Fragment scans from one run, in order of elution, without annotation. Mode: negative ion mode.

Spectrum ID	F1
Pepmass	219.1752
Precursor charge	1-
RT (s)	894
|m/z (Th)|Relative|
|:---|:---|
|107.883|1|
|219.175|100|

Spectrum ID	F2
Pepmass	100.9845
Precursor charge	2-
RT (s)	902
|m/z (Th)|Relative|
|:---|:---|
|56.995|100|
|60.992|52|
|67.694|6|
|70.545|8|
|73.576|6|
|73.594|6|
|76.811|7|
|77.943|6|
|83.951|7|
|107.877|6|

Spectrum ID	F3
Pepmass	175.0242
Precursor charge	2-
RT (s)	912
|m/z (Th)|Relative|
|:---|:---|
|69.034|13|
|87.044|16|
|113.023|7|
|131.034|6|
|157.014|100|
|175.024|20|

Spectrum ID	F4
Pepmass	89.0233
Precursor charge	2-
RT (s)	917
|m/z (Th)|Relative|
|:---|:---|
|65.116|1|
|70.692|2|
|70.697|1|
|73.606|2|
|73.627|1|
|73.679|1|
|77.940|2|
|83.242|1|
|89.023|100|
|107.877|2|

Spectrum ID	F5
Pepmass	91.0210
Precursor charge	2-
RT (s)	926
|m/z (Th)|Relative|
|:---|:---|
|59.966|11|
|74.990|100|
|91.021|17|
|93.000|71|

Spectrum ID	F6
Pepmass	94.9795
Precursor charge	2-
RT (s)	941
|m/z (Th)|Relative|
|:---|:---|
|76.969|100|
|94.980|43|

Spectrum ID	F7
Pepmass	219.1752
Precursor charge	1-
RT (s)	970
|m/z (Th)|Relative|
|:---|:---|
|58.938|1|
|77.082|1|
|77.943|1|
|101.094|1|
|163.194|1|
|203.144|1|
|219.175|100|

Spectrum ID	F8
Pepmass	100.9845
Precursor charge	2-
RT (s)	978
|m/z (Th)|Relative|
|:---|:---|
|56.995|100|
|60.992|49|
|70.684|5|
|73.558|4|
|76.776|4|
|76.783|6|
|76.827|5|
|77.932|5|
|107.861|4|

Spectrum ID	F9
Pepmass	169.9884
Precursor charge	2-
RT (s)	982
|m/z (Th)|Relative|
|:---|:---|
|79.956|8|
|96.959|100|
|169.989|55|

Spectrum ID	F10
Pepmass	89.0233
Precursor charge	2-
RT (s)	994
|m/z (Th)|Relative|
|:---|:---|
|70.509|2|
|70.546|1|
|71.013|2|
|76.740|1|
|76.811|1|
|80.221|1|
|84.034|2|
|87.008|1|
|89.023|100|
|96.229|2|

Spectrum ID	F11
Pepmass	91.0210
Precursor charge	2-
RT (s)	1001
|m/z (Th)|Relative|
|:---|:---|
|59.966|13|
|74.990|100|
|91.021|18|
|93.000|72|

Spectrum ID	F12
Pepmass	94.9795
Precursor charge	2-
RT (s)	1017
|m/z (Th)|Relative|
|:---|:---|
|76.969|100|
|94.980|40|

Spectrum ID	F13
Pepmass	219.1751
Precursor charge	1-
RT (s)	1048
|m/z (Th)|Relative|
|:---|:---|
|76.875|1|
|76.880|1|
|76.940|1|
|76.945|1|
|76.964|1|
|77.945|1|
|84.017|1|
|84.097|1|
|96.863|1|
|219.175|100|

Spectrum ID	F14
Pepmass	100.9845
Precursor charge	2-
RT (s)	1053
|m/z (Th)|Relative|
|:---|:---|
|56.995|100|
|60.992|63|
|107.879|4|

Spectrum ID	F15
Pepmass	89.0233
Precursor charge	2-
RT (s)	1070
|m/z (Th)|Relative|
|:---|:---|
|60.002|1|
|64.417|1|
|70.695|1|
|71.012|1|
|73.414|1|
|73.724|1|
|77.944|1|
|83.797|1|
|89.023|100|
|96.227|1|

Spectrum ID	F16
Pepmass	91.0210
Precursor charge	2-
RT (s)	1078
|m/z (Th)|Relative|
|:---|:---|
|59.966|11|
|74.990|100|
|75.961|5|
|91.021|17|
|93.000|71|

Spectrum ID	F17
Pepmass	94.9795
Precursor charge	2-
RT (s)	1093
|m/z (Th)|Relative|
|:---|:---|
|76.969|100|
|94.980|42|

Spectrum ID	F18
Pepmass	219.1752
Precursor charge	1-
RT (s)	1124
|m/z (Th)|Relative|
|:---|:---|
|76.964|1|
|107.102|1|
|107.879|1|
|133.065|1|
|219.176|100|

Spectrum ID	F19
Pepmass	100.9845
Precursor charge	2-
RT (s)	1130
|m/z (Th)|Relative|
|:---|:---|
|56.995|100|
|60.992|46|
|76.764|4|
|77.940|5|
|86.358|4|
|96.223|5|

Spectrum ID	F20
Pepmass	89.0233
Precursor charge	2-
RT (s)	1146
|m/z (Th)|Relative|
|:---|:---|
|56.483|1|
|58.932|1|
|70.379|1|
|70.405|1|
|71.013|2|
|76.667|1|
|77.937|1|
|83.763|1|
|83.798|1|
|89.023|100|

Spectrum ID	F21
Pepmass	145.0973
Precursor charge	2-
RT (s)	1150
|m/z (Th)|Relative|
|:---|:---|
|58.939|1|
|70.812|1|
|76.916|1|
|76.974|1|
|84.135|1|
|86.368|1|
|107.885|1|
|133.339|1|
|145.098|100|
|155.517|1|

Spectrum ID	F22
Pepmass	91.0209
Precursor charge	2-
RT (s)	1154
|m/z (Th)|Relative|
|:---|:---|
|59.966|13|
|74.990|100|
|75.961|5|
|91.021|17|
|93.000|71|

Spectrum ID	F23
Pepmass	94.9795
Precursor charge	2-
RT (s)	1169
|m/z (Th)|Relative|
|:---|:---|
|76.969|100|
|94.980|39|

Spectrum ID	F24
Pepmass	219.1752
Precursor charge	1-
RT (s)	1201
|m/z (Th)|Relative|
|:---|:---|
|203.145|1|
|219.175|100|

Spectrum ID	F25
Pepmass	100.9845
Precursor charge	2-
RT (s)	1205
|m/z (Th)|Relative|
|:---|:---|
|56.995|100|
|60.992|61|
|64.970|5|
|70.675|5|
|70.701|10|
|73.546|5|
|73.739|5|
|77.948|6|
|80.252|5|
|107.885|5|

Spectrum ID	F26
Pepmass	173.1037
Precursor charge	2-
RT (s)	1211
|m/z (Th)|Relative|
|:---|:---|
|131.082|100|
|156.078|6|
|173.104|19|

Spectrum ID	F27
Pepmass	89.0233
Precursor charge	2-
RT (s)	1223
|m/z (Th)|Relative|
|:---|:---|
|70.594|1|
|70.599|1|
|70.622|1|
|71.013|3|
|73.628|1|
|76.726|1|
|76.872|1|
|84.019|1|
|84.055|1|
|89.023|100|

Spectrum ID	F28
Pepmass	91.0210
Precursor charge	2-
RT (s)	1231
|m/z (Th)|Relative|
|:---|:---|
|59.966|12|
|74.990|100|
|75.961|6|
|91.021|16|
|93.000|67|

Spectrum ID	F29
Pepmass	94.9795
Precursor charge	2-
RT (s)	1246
|m/z (Th)|Relative|
|:---|:---|
|76.969|100|
|94.980|40|

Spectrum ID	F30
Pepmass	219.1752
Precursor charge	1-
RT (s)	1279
|m/z (Th)|Relative|
|:---|:---|
|67.902|1|
|76.907|1|
|76.967|1|
|77.019|1|
|77.941|1|
|84.072|1|
|107.877|1|
|133.002|1|
|195.797|1|
|219.176|100|

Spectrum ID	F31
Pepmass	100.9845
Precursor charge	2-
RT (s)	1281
|m/z (Th)|Relative|
|:---|:---|
|56.995|100|
|60.992|60|
|70.369|5|
|70.379|5|
|70.383|5|
|76.614|4|
|76.630|6|
|86.362|4|
|95.447|4|
|96.223|5|

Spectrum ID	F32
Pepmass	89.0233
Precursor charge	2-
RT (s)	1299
|m/z (Th)|Relative|
|:---|:---|
|67.708|1|
|70.515|1|
|71.013|3|
|76.933|1|
|76.937|1|
|76.972|1|
|86.370|1|
|87.008|2|
|89.023|100|
|107.889|1|

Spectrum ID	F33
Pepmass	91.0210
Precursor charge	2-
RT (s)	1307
|m/z (Th)|Relative|
|:---|:---|
|59.966|12|
|74.990|100|
|75.961|5|
|91.021|17|
|93.000|68|

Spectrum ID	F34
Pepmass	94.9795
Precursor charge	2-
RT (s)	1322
|m/z (Th)|Relative|
|:---|:---|
|76.969|100|
|94.980|42|

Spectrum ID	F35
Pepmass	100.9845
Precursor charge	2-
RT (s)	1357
|m/z (Th)|Relative|
|:---|:---|
|56.995|100|
|60.992|60|
|70.613|5|
|73.650|5|
|76.809|5|
|76.861|5|
|76.887|8|
|80.320|7|
|80.342|5|
|86.369|5|

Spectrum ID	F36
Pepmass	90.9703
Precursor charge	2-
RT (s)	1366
|m/z (Th)|Relative|
|:---|:---|
|59.966|11|
|74.990|100|
|75.961|5|
|90.970|9|
|93.000|68|

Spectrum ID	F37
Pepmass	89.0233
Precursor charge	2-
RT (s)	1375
|m/z (Th)|Relative|
|:---|:---|
|67.895|1|
|70.569|1|
|70.593|1|
|70.661|1|
|70.695|1|
|70.708|1|
|71.013|2|
|77.942|1|
|87.007|2|
|89.023|100|

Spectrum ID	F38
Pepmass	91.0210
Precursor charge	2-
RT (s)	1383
|m/z (Th)|Relative|
|:---|:---|
|59.966|13|
|74.990|100|
|75.961|5|
|91.021|18|
|93.000|70|

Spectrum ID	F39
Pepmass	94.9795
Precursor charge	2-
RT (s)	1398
|m/z (Th)|Relative|
|:---|:---|
|76.969|100|
|94.980|41|

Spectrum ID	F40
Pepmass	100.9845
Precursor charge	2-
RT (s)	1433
|m/z (Th)|Relative|
|:---|:---|
|56.995|100|
|60.992|46|
|67.808|5|
|70.661|5|

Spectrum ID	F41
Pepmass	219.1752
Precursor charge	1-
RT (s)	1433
|m/z (Th)|Relative|
|:---|:---|
|60.057|1|
|70.940|1|
|77.104|1|
|77.948|1|
|101.965|1|
|107.884|1|
|140.829|1|
|219.176|100|

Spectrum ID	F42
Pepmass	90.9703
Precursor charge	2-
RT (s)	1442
|m/z (Th)|Relative|
|:---|:---|
|59.966|11|
|74.990|100|
|75.961|4|
|90.970|10|
|93.000|69|

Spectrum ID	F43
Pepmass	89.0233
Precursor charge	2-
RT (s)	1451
|m/z (Th)|Relative|
|:---|:---|
|67.508|1|
|70.366|1|
|70.405|1|
|70.696|1|
|71.012|3|
|76.672|1|
|86.363|1|
|87.007|3|
|89.023|100|
|107.880|1|

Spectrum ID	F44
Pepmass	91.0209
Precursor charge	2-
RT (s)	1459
|m/z (Th)|Relative|
|:---|:---|
|59.966|12|
|74.990|100|
|75.961|5|
|91.021|17|
|93.000|68|

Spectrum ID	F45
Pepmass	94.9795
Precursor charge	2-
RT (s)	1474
|m/z (Th)|Relative|
|:---|:---|
|76.969|100|
|94.980|45|

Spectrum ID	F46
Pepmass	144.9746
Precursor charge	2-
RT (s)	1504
|m/z (Th)|Relative|
|:---|:---|
|56.995|79|
|70.690|63|
|70.763|68|
|76.968|100|
|76.973|70|
|77.130|63|
|80.520|80|
|80.586|66|
|107.885|77|
|155.526|69|

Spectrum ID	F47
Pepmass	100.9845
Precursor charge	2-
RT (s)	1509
|m/z (Th)|Relative|
|:---|:---|
|56.995|100|
|60.992|51|

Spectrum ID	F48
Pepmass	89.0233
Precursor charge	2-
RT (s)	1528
|m/z (Th)|Relative|
|:---|:---|
|58.941|1|
|67.917|1|
|70.751|1|
|71.013|2|
|73.827|1|
|76.917|1|
|87.007|2|
|89.023|100|
|96.234|1|
|107.890|2|

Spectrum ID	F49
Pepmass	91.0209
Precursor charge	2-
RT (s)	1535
|m/z (Th)|Relative|
|:---|:---|
|59.966|12|
|74.990|100|
|75.961|4|
|91.021|16|
|93.000|69|

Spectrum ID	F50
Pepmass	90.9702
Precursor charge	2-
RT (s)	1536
|m/z (Th)|Relative|
|:---|:---|
|59.966|11|
|74.990|100|
|75.961|5|
|90.970|8|
|93.000|69|

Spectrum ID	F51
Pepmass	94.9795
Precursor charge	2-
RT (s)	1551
|m/z (Th)|Relative|
|:---|:---|
|76.969|100|
|94.980|40|

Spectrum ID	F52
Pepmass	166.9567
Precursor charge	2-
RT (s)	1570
|m/z (Th)|Relative|
|:---|:---|
|56.995|11|
|59.984|10|
|60.992|25|
|122.967|100|
|140.977|18|
|166.957|36|
|184.967|13|

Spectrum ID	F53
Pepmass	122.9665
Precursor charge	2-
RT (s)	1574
|m/z (Th)|Relative|
|:---|:---|
|56.995|100|
|59.984|34|
|70.804|23|
|70.808|18|
|73.848|22|
|77.031|23|
|77.099|22|
|77.104|21|
|80.491|26|
|84.190|19|

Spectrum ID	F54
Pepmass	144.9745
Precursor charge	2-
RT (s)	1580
|m/z (Th)|Relative|
|:---|:---|
|56.995|100|
|73.755|15|
|77.022|15|
|77.152|14|
|84.709|15|
|88.410|14|
|101.210|16|
|133.419|20|
|155.615|24|
|155.630|16|

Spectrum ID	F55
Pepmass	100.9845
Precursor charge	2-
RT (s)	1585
|m/z (Th)|Relative|
|:---|:---|
|56.995|100|
|60.992|51|

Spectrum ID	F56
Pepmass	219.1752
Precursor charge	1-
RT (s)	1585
|m/z (Th)|Relative|
|:---|:---|
|58.933|1|
|77.036|1|
|77.061|1|
|77.091|1|
|96.981|1|
|107.871|1|
|133.065|1|
|159.058|1|
|203.144|1|
|219.176|100|

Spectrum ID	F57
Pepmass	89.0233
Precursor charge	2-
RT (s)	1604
|m/z (Th)|Relative|
|:---|:---|
|54.133|1|
|58.942|1|
|64.423|1|
|65.435|1|
|71.012|3|
|73.543|1|
|77.017|1|
|77.953|1|
|87.007|3|
|89.023|100|

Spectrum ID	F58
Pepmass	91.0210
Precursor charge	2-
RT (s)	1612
|m/z (Th)|Relative|
|:---|:---|
|59.966|12|
|74.990|100|
|75.961|5|
|91.021|16|
|93.000|65|

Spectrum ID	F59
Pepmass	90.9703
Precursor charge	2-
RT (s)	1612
|m/z (Th)|Relative|
|:---|:---|
|59.966|12|
|74.990|100|
|75.961|4|
|90.970|10|
|93.000|70|

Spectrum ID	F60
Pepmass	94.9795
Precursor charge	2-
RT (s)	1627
|m/z (Th)|Relative|
|:---|:---|
|76.969|100|
|94.980|40|

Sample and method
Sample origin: Homo sapiens
Instrument: Thermo Q Exactive HF hybrid Orbitrap
Preparation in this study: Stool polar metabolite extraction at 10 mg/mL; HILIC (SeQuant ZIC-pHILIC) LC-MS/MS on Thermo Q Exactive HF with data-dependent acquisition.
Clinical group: not peanut allergic (tolerant)
Material: feces
This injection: allergic infant: Tolerant 8 yrs; chromatography: HILIC; SeQuant ZIC-pHILIC (150 x 2.1 mm,5um)
Data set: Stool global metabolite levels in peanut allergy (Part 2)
